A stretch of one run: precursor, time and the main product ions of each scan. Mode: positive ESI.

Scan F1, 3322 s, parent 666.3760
621.316 999; 509.190 407; 565.253 172; 335.180 108; 279.117 94; 271.208 67; 453.128 64; 433.159 40; 223.054 38

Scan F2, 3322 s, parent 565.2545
282.282 999; 310.314 979; 223.054 845; 279.117 502; 271.209 398; 215.145 364; 509.191 328; 453.127 314; 565.254 250; 377.096 205; 299.308 176; 309.330 172; 281.298 168; 159.082 167; 397.066 132; 327.340 113; 297.128 102; 241.065 96; 335.180 93; 213.167 77; 147.118 75; 193.043 69; 175.017 69; 321.031 68; 243.177 41; 121.103 35

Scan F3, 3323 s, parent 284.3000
267.333 999; 266.227 268; 247.231 84; 102.094 45; 250.152 32; 228.273 32

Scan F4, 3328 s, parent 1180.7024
868.489 999; 604.253 918; 1162.729 840; 1019.857 759; 1180.687 737; 907.784 711; 377.301 675; 1119.924 620; 873.672 613; 560.456 610; 897.852 588; 465.350 516; 646.366 493; 992.545 484; 1096.429 438; 1147.971 425; 596.604 404; 612.342 395; 1137.644 381; 848.449 356; 790.635 352; 853.342 352; 575.253 342; 665.358 340; 366.325 319; 603.373 317; 870.668 312; 768.586 305

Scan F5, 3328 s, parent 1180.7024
559.615 999; 1148.873 862; 309.332 811; 748.299 707; 528.018 680; 1163.598 677; 1050.049 616; 681.703 604; 841.489 594; 757.629 577; 621.370 516; 866.649 490; 874.620 474; 1135.850 452; 932.554 442; 615.598 429; 812.529 407; 773.661 379; 878.945 353; 599.864 331; 1130.763 321; 1005.047 318; 763.496 316; 896.676 296; 604.312 250; 1164.354 228; 908.601 224; 856.631 221

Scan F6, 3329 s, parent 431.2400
375.176 999; 319.113 331; 98.985 134; 208.955 44; 263.050 34

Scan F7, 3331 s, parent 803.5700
219.176 999; 220.180 723; 184.075 180; 221.184 132; 375.168 60; 743.856 55; 167.052 51; 110.147 50; 227.071 48; 269.172 46; 348.973 42; 306.843 41; 220.872 41

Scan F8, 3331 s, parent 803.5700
219.154 999; 220.171 805; 786.582 327; 785.920 226; 221.159 180; 730.501 116; 203.148 59; 729.747 50; 562.260 48; 204.172 46; 561.349 41

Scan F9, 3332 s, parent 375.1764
319.113 999; 263.050 553; 375.176 496

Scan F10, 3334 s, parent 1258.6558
1240.890 999; 842.582 349; 630.444 296; 1110.604 268; 1212.494 264; 766.476 254; 1186.102 241; 627.408 188; 1172.584 166; 1050.811 141; 1128.889 135; 1129.603 132; 529.241 130; 1182.006 110; 1209.038 99; 923.578 52

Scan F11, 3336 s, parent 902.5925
603.590 999; 592.361 948; 648.437 869; 884.674 771; 770.643 354; 621.509 275; 684.501 252; 486.391 220; 485.525 215; 843.652 208; 647.508 168; 704.745 148; 866.870 142; 540.392 140; 886.130 139; 801.539 136; 762.754 126; 470.359 119; 566.453 112; 766.458 111; 604.612 106; 846.457 104; 311.163 99; 521.769 94; 806.853 91; 622.379 90; 500.515 89; 321.925 89

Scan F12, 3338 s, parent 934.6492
749.361 999; 731.538 268; 805.401 262; 693.382 233; 787.598 155; 899.756 114; 843.736 74; 527.335 56; 583.411 38; 861.563 32

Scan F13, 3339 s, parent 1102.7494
1072.771 999; 884.278 783; 749.439 648; 1067.713 526; 1084.803 449; 347.352 428; 1026.992 316; 983.572 310; 611.665 309; 529.211 298; 917.403 290; 1070.432 278; 978.479 265; 919.764 236; 935.503 233; 675.804 227; 1066.913 226; 1043.818 225; 616.058 224; 686.733 215; 1046.515 191; 621.535 190; 958.609 183; 1053.819 173; 647.536 159; 810.907 157; 478.650 144; 668.549 124

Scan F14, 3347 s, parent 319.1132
263.050 999; 319.113 235

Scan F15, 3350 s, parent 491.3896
473.419 999; 446.346 201; 474.371 175; 419.412 135; 455.364 133; 407.489 83; 403.167 81; 435.382 81; 427.518 79; 463.293 73; 436.261 72; 437.460 69; 379.358 68; 328.346 54; 365.296 51; 329.333 47; 401.406 44; 433.404 43; 239.148 34; 193.021 32

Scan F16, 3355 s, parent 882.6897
184.075 999; 219.176 155; 283.264 110; 664.368 86; 339.331 70; 192.124 69; 611.337 68; 484.023 66; 589.230 66; 651.500 64; 493.827 62; 419.484 62; 135.146 60; 419.197 60; 526.442 58; 761.792 55; 90.870 53; 97.984 52

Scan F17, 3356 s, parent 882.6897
664.469 999; 697.715 909; 847.838 740; 823.523 331; 865.885 324; 665.620 314; 622.437 313; 826.666 303; 822.598 294; 626.929 284; 864.536 281; 723.184 230; 446.093 217; 496.525 217; 283.288 209; 184.089 209; 850.693 199; 627.795 192; 581.551 192; 353.315 183; 571.506 181; 795.671 169; 318.364 162; 853.557 150; 608.723 148; 739.755 126; 231.221 125; 771.096 116

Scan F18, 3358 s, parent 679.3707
661.625 999; 184.148 905; 621.360 760; 662.552 327; 538.691 307; 423.454 270; 623.532 239; 563.658 203; 409.233 198; 391.289 182; 591.452 173; 643.896 171; 341.690 165; 601.555 158; 421.434 157; 465.183 156; 567.174 144; 395.348 140; 589.673 139; 415.261 130; 512.524 125; 473.458 123; 405.110 123; 606.809 114; 519.607 103; 340.282 102; 577.440 99; 265.242 90

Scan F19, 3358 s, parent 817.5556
219.176 999; 336.195 404; 163.113 268; 184.075 252; 195.038 105; 498.301 58; 660.422 51; 207.178 47; 470.237 39; 619.585 30; 589.926 30

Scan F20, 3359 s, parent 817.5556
576.238 999; 632.229 706; 688.402 676; 772.537 590; 219.123 254; 744.451 203; 800.585 137; 687.621 77; 582.474 67; 526.353 63; 743.593 49; 799.568 46; 564.401 45; 554.429 42; 758.522 39; 660.402 33; 632.919 30

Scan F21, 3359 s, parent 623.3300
623.322 999; 434.162 267; 433.159 148; 435.164 145; 147.118 43; 245.000 36; 378.098 29; 377.095 29; 148.122 27; 189.166 18; 296.116 16; 295.113 14; 246.004 14; 379.100 13; 321.033 11; 416.188 10; 190.169 10; 322.036 9; 566.260 9; 223.055 9; 510.197 9; 239.049 8; 240.054 8

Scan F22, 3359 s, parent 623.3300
417.209 999; 567.297 370; 434.202 224; 361.116 163; 566.350 148; 433.173 134; 511.263 120; 510.243 103; 416.282 54; 435.169 51; 337.211 49; 336.206 38; 272.201 31

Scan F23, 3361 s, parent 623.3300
417.157 999; 567.284 380; 434.162 215; 361.062 165; 566.311 148; 433.175 147; 511.209 140; 510.207 109; 416.316 59; 435.147 54; 337.182 48; 336.154 40; 454.122 30; 272.177 30

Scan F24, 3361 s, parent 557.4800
540.481 999; 501.251 767; 522.471 345; 523.457 315; 500.249 146; 282.281 142; 319.278 112; 414.380 111; 505.446 93; 293.263 79; 276.237 78; 352.689 72; 546.758 64; 146.084 63; 207.920 62; 257.768 59; 399.061 58; 384.805 57; 146.127 52; 94.895 47

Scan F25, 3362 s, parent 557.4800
540.496 999; 501.348 393; 522.516 318; 539.470 286; 500.278 170; 512.433 161; 523.497 84; 485.500 83; 521.805 60; 299.214 59; 494.478 58; 414.425 53; 278.191 43; 301.279 42; 346.213 40; 282.298 39; 374.417 37; 447.350 37; 442.407 36; 546.399 34; 497.511 34; 487.457 34; 295.301 33; 502.275 32; 281.288 31

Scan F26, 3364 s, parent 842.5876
824.567 999; 825.620 511; 787.480 482; 624.485 197; 184.035 168; 367.414 151; 807.573 151; 784.738 147; 786.450 144; 783.641 123; 625.436 119; 797.703 94; 762.506 91; 798.421 84; 657.684 81; 757.558 79; 782.701 73; 704.677 70; 647.773 69; 458.322 67; 812.077 59; 728.620 57; 297.268 57; 560.279 57; 561.351 56; 711.660 55; 503.296 53; 785.650 51

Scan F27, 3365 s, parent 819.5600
577.316 999; 578.339 875; 690.573 843; 634.417 823; 633.297 794; 774.603 753; 678.745 416; 746.562 389; 576.359 381; 689.499 370; 802.693 362; 184.110 344; 219.190 197; 220.217 176; 632.340 161; 784.722 142; 526.475 134; 528.484 125; 745.433 114; 801.953 108; 483.370 102; 661.878 93; 759.698 82; 579.448 81; 647.898 72; 788.221 72; 801.138 68; 742.910 67

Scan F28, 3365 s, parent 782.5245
184.075 999; 219.177 948; 260.167 455; 346.180 316; 303.174 218

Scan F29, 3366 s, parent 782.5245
564.344 999; 346.177 461; 260.178 413; 184.045 150; 303.178 92; 219.133 41; 723.638 35

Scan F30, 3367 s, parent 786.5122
568.330 999; 350.159 639; 184.015 420; 219.123 82; 730.453 54; 567.098 44

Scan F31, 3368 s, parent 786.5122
568.310 999; 350.167 595; 184.023 450; 219.158 70; 730.538 58; 512.218 35

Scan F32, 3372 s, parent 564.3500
219.176 999; 346.180 353; 260.167 268

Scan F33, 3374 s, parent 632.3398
174.151 999; 156.140 395; 325.313 290; 440.413 238; 264.270 85; 441.417 84; 175.154 70; 326.315 66; 265.275 48; 95.087 41; 116.108 39; 98.097 37; 109.102 33

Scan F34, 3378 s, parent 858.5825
802.422 999; 841.623 888; 840.557 596; 184.027 503; 799.694 447; 823.680 444; 800.655 402; 653.243 356; 640.517 328; 803.258 197; 195.052 185; 489.259 185; 639.530 165; 693.509 153; 795.720 149; 744.362 146; 798.643 140; 367.415 135; 571.522 130; 638.880 126; 772.735 114; 283.299 110; 503.386 108; 674.456 105; 796.469 105; 673.645 104; 238.054 102; 516.559 101

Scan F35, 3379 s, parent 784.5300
184.075 999; 219.176 133; 220.180 104; 260.167 68; 261.171 61; 347.183 54; 346.180 45; 185.079 33

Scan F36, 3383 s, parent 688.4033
671.536 999; 184.170 411; 431.121 274; 390.281 250; 670.741 246; 632.627 181; 547.642 180; 432.261 174; 433.308 170; 630.548 105; 646.687 98; 523.550 91; 653.543 83; 348.286 83; 644.699 70; 350.248 70; 376.250 69; 586.940 64; 446.410 63; 483.414 59; 525.515 58; 388.372 57; 643.627 57; 669.976 56; 526.537 55; 478.014 54; 511.603 53; 503.451 53

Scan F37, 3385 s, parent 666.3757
621.317 999; 509.190 387; 565.254 162; 335.181 111; 279.117 88; 453.128 70; 271.208 62; 433.159 45; 223.054 35

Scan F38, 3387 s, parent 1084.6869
1067.824 999; 767.673 676; 1040.003 524; 1050.015 477; 591.639 425; 669.418 422; 1066.659 355; 667.305 300; 818.062 271; 493.447 264; 668.672 237; 1028.631 197; 683.689 196; 889.535 181; 882.747 174; 927.603 174; 826.249 173; 499.606 167; 434.102 149; 498.539 126; 480.178 123; 773.853 121; 708.745 119; 850.805 107; 271.268 106; 635.786 106; 840.574 97; 329.396 97

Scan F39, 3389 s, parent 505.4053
487.442 999; 488.399 811; 433.529 205; 407.237 147; 469.419 140; 415.483 117; 463.384 76; 282.274 61; 283.049 59; 445.487 57; 451.348 55; 477.676 49; 263.220 48; 434.736 48; 416.893 41; 449.417 41; 425.358 40; 239.268 38; 447.501 37; 281.235 35; 354.715 34; 305.276 33; 459.435 31; 211.131 31; 203.111 30

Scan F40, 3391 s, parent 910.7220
692.471 999; 650.611 887; 311.357 446; 854.676 391; 893.069 377; 878.658 306; 776.607 283; 473.298 276; 606.575 246; 691.498 229; 547.243 197; 550.486 183; 444.413 177; 603.077 171; 801.774 169; 766.616 168; 591.698 168; 624.321 164; 507.571 154; 866.663 152; 524.705 150; 566.287 150; 474.529 147; 608.490 145; 629.554 144; 561.700 136; 794.590 112; 494.677 103

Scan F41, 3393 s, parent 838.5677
653.581 999; 602.239 170; 183.976 164; 644.349 147; 820.721 120; 620.393 111; 782.444 103; 821.635 84; 803.631 59; 402.197 53; 654.237 50; 643.366 49; 652.375 43; 778.572 42; 551.626 40; 621.294 40; 565.566 38; 579.625 35; 783.483 30

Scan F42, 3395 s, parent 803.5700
219.176 999; 220.180 758; 184.075 276; 221.184 190; 339.294 177; 491.959 51; 385.276 48; 704.946 46; 522.266 45; 473.097 45; 237.878 44; 299.092 37; 293.131 37; 305.957 34

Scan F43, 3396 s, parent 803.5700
219.104 999; 220.122 713; 786.516 471; 221.067 188; 785.741 186; 730.476 147; 203.066 67; 784.698 59; 803.576 59; 339.280 58; 729.375 57; 204.102 50; 385.216 47

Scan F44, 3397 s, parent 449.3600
431.450 999; 309.211 832; 308.197 831; 141.094 764; 142.117 637; 291.171 465; 290.213 461; 85.113 428; 289.237 286; 307.157 201; 297.304 182; 86.100 170; 413.480 148; 192.143 99; 167.023 95; 421.342 87; 393.292 86; 395.462 85; 432.336 82; 150.032 64; 168.075 52; 169.096 47; 149.050 47; 137.106 38; 337.358 37; 323.390 35; 365.242 32; 199.238 30

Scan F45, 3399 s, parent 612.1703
501.251 999; 500.247 700; 557.315 244; 445.188 117; 499.246 101; 556.310 97; 444.184 96; 111.846 32; 311.296 32; 548.053 32

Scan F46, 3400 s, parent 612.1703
556.395 999; 557.362 835; 596.232 166; 555.512 136; 500.316 96; 595.301 75; 282.034 71; 501.292 68; 281.151 57; 356.191 41; 298.058 40; 297.107 35

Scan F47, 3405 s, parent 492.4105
448.366 999; 421.418 334; 475.481 155; 403.401 134; 447.343 123; 437.246 46; 439.470 44

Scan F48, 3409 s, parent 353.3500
285.262 999; 299.302 491; 335.316 367; 353.348 165; 283.255 125; 267.248 123; 281.333 102; 317.279 89; 307.331 69; 297.309 61; 279.228 60; 263.242 52; 111.124 48; 123.151 43; 81.094 38; 227.140 37; 165.146 36; 241.112 34

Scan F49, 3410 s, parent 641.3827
623.717 999; 624.458 898; 195.023 686; 267.314 310; 622.901 185; 585.424 179; 340.154 124; 606.514 93; 297.327 80; 551.438 72; 359.325 69; 366.438 67; 356.299 64; 604.887 58; 605.716 56; 447.550 55; 578.610 53; 564.464 52; 577.586 52; 536.506 51; 621.385 51; 416.980 50; 453.418 46; 410.499 44; 584.395 43; 588.692 39; 286.355 38; 362.357 35

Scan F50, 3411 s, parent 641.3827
624.408 999; 623.474 931; 195.010 777; 267.295 295; 605.646 231; 339.859 198; 585.450 179; 583.536 101; 581.816 92; 569.550 91; 356.260 85; 435.271 72; 606.659 70; 283.251 69; 355.317 64; 609.744 64; 578.477 62; 370.179 61; 297.172 59; 497.514 52; 555.928 45; 389.388 45; 213.156 44; 564.587 44; 451.396 43; 613.386 42; 551.448 41; 620.833 41

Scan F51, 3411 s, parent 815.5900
184.075 999; 195.038 209; 219.177 187; 545.243 151; 563.254 143; 185.079 103; 621.354 50; 116.969 37

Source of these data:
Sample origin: Mus musculus
Acquired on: LTQ Orbitrap Velos
Preparation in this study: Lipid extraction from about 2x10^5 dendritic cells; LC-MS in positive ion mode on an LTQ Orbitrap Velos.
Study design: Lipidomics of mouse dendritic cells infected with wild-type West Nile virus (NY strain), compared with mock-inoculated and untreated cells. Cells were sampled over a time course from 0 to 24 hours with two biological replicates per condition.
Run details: material: dendritic cells; treatment: West Nile virus wild type (WNV-NY); method: lipidomics, positive mode, LTQ Orbitrap Velos; time: 12 h
Project: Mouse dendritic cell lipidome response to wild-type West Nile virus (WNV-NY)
